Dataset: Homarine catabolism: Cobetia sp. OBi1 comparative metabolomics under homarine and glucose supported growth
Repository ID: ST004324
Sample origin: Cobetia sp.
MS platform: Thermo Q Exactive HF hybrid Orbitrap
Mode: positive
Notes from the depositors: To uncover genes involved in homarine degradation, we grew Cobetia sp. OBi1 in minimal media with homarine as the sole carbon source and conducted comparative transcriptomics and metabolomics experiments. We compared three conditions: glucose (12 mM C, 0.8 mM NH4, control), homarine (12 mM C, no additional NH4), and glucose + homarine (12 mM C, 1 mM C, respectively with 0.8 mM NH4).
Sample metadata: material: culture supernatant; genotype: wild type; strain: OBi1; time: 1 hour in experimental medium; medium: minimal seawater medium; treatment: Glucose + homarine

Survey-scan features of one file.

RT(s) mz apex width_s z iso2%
430 127.062 3.4e4 35 - -
431 141.984 1.4e5 135 - -
431 180.381 8.1e4 15 - -
431 96.056 7.3e4 15 - -
431 150.965 4.5e4 21 - -
431 113.046 4.2e4 23 - -
431 108.081 3.8e4 11 - -
431 82.053 3.3e4 28 - -
431 100.040 3.3e4 15 - -
431 123.085 3.2e4 18 - -
431 129.103 3.1e4 7 - -
432 110.072 1.4e5 304 - -
432 158.986 6.9e4 96 - -
432 310.045 3.1e4 19 - -
432 208.170 2.4e4 11 - -
433 157.061 1.5e5 18 - -
433 169.002 1.2e5 126 - -
433 105.045 7.6e4 23 - -
433 90.917 3.4e4 13 - -
433 279.060 3.1e4 8 - -
433 213.094 3.1e4 7 - -
434 60.058 1.4e5 20 - -
434 100.937 9.8e4 14 - -
434 123.092 6.7e4 162 - -
434 131.163 6.4e4 128 - -
434 279.125 5.6e4 31 - -
434 227.379 4.9e4 21 - -
434 103.087 4.4e4 34 - -
434 250.052 3.7e4 38 - -
434 252.145 3.6e4 14 - -
434 382.176 3.4e4 16 - -
434 134.072 2.7e4 8 - -
435 165.988 1.3e5 13 - -
435 99.056 1.1e5 253 - -
435 181.646 8.1e4 14 - -
435 489.046 5.2e4 7 - -
435 473.265 5.1e4 25 - -
435 357.099 4.4e4 23 - -
435 95.086 3.4e4 7 - -
435 170.118 3.3e4 47 - -
435 84.082 3.2e4 6 - -
435 294.206 2.8e4 5 - -
435 137.071 2.8e4 8 - -
435 115.095 2.6e4 7 - -
436 312.041 1.2e5 72 - -
436 214.984 1.1e5 133 - -
436 295.026 8.5e4 52 - -
436 251.992 7.3e4 26 - -
436 245.096 5.8e4 14 - -
436 216.096 3.6e4 24 - -
436 472.177 3.5e4 18 - -
436 135.011 2.9e4 13 - -
437 119.069 1.3e5 120 - -
437 326.175 6.4e4 25 - -
437 114.111 4.7e4 18 - -
437 128.082 4.6e4 16 - -
437 196.995 4.5e4 42 - -
437 149.082 4.4e4 4 - -
437 393.085 4.3e4 45 - -
437 180.833 3.3e4 15 - -
438 136.022 4.8e4 10 - -
438 170.998 4.5e4 105 - -
438 136.994 4.5e4 20 - -
438 163.001 4.3e4 14 - -
438 144.066 4.2e4 23 - -
438 228.233 4.2e4 52 - -
438 89.035 2.8e4 7 - -
438 115.948 7.7e4 18 - -
438 166.050 5.4e4 58 - -
438 371.328 4.2e4 14 - -
438 132.066 4.1e4 23 - -
438 313.996 3.0e4 16 - -
439 66.035 4.8e4 29 - -
439 216.980 4.7e4 60 - -
439 104.969 4.2e4 18 - -
440 312.195 7.7e4 51 - -
440 140.060 6.8e4 29 - -
440 125.108 5.9e4 12 - -
440 233.112 5.0e4 12 - -
440 89.072 4.3e4 23 - -
440 181.997 4.3e4 34 - -
440 708.512 4.0e4 11 - -
440 154.087 3.6e4 18 - -
440 124.035 2.8e4 9 - -
441 164.971 1.3e5 84 - -
441 277.200 1.3e5 231 - -
441 146.981 1.1e5 40 - -
441 165.991 1.0e5 87 - -
441 396.395 5.2e4 29 - -
441 194.006 4.5e4 11 - -
441 112.096 3.6e4 18 - -
441 213.094 3.2e4 21 - -
441 123.944 2.5e4 9 - -
442 124.040 1.0e5 13 - -
442 114.055 5.9e4 16 - -
442 97.085 5.8e4 19 - -
442 166.966 5.4e4 39 - -
442 256.264 4.7e4 31 - -
442 420.333 4.4e4 7 - -
442 310.045 4.3e4 23 - -
442 141.114 3.6e4 24 - -
442 139.087 3.5e4 52 - -
443 446.215 6.9e4 11 - -
443 167.987 5.2e4 40 - -
443 126.078 5.0e4 44 - -
443 108.081 3.6e4 24 - -
443 230.140 3.6e4 28 - -
443 107.071 3.6e4 9 - -
443 460.270 3.3e4 15 - -
443 143.981 3.1e4 17 - -
443 317.008 3.0e4 70 - -
443 93.058 2.4e4 8 - -
444 126.105 9.2e4 15 - -
444 220.134 5.9e4 92 - -
444 298.163 5.9e4 55 - -
444 340.268 5.3e4 8 - -
444 148.087 3.6e4 9 - -
444 136.087 3.2e4 17 - -
444 286.160 3.2e4 44 - -
445 400.036 4.8e4 40 - -
445 142.087 3.8e4 32 - -
445 115.051 3.6e4 10 - -
445 147.056 3.2e4 114 - -
445 209.123 3.0e4 4 - -
445 437.044 2.9e4 5 - -
445 166.087 2.6e4 14 - -
446 143.155 6.2e4 9 - -
446 104.037 4.2e4 17 - -
446 195.088 3.7e4 82 - -
446 146.082 3.4e4 21 - -
446 285.201 3.0e4 39 - -
446 101.080 2.8e4 7 - -
447 136.022 5.4e4 15 - -
447 62.073 4.4e4 18 - -
447 140.144 3.8e4 22 - -
447 159.077 2.7e4 17 - -
447 388.212 2.3e4 16 - -
447 188.948 2.1e4 21 - -
447 148.097 1.4e5 18 - -
447 150.027 9.2e4 231 - -
447 141.034 7.7e4 17 - -
447 382.176 4.8e4 37 - -
447 94.046 4.4e4 7 - -
447 125.973 2.4e4 7 - -
447 219.048 2.3e4 61 - -
448 105.045 5.8e4 5 - -
448 84.045 4.3e4 16 - -
448 129.077 2.5e4 31 - -
448 383.115 2.3e4 29 - -
449 398.041 8.3e4 79 - -
449 371.093 2.1e4 8 - -
450 246.243 3.6e4 42 - -
450 479.201 3.1e4 31 - -
450 139.061 2.8e4 8 - -
450 521.169 2.3e4 5 - -
450 135.067 2.3e4 6 - -
450 128.107 2.1e4 9 - -
451 143.082 3.6e4 35 - -
451 227.212 2.8e4 47 - -
451 208.170 2.7e4 14 - -
452 145.097 2.7e4 20 - -
452 154.987 2.1e4 7 - -
453 186.113 6.8e4 20 - -
453 109.102 3.3e4 11 - -
453 150.113 2.8e4 7 - -
453 117.960 2.6e4 12 - -
453 72.045 2.2e4 10 - -
453 77.039 2.2e4 9 - -
453 536.166 2.0e4 9 - -
453 140.107 1.8e4 12 - -
453 208.181 1.7e4 9 - -
454 105.045 6.4e4 12 - -
454 163.076 5.3e4 132 - -
454 436.343 3.5e4 56 - -
454 211.108 2.8e4 40 - -
454 235.129 2.7e4 13 - -
454 164.137 2.6e4 16 - -
454 148.112 2.5e4 14 - -
454 323.057 2.1e4 7 - -
454 151.087 1.9e4 7 - -
454 184.002 1.8e4 6 - -
454 140.992 1.7e4 9 - -
455 140.034 4.1e4 21 - -
455 134.072 2.4e4 5 - -
455 169.061 2.2e4 6 - -
455 314.147 2.1e4 10 - -
455 342.203 2.0e4 12 - -
456 166.108 7.4e4 23 - -
456 115.965 4.6e4 30 - -
456 229.073 2.8e4 13 - -
456 202.217 2.3e4 18 - -
456 115.095 2.3e4 13 - -
456 207.124 2.2e4 10 - -
456 60.068 1.9e4 9 - -
457 133.072 3.2e4 22 - -
457 297.022 3.1e4 35 - -
457 185.101 2.2e4 10 - -
457 158.097 2.0e4 15 - -
457 178.108 3.7e4 13 - -
457 101.080 2.2e4 13 - -
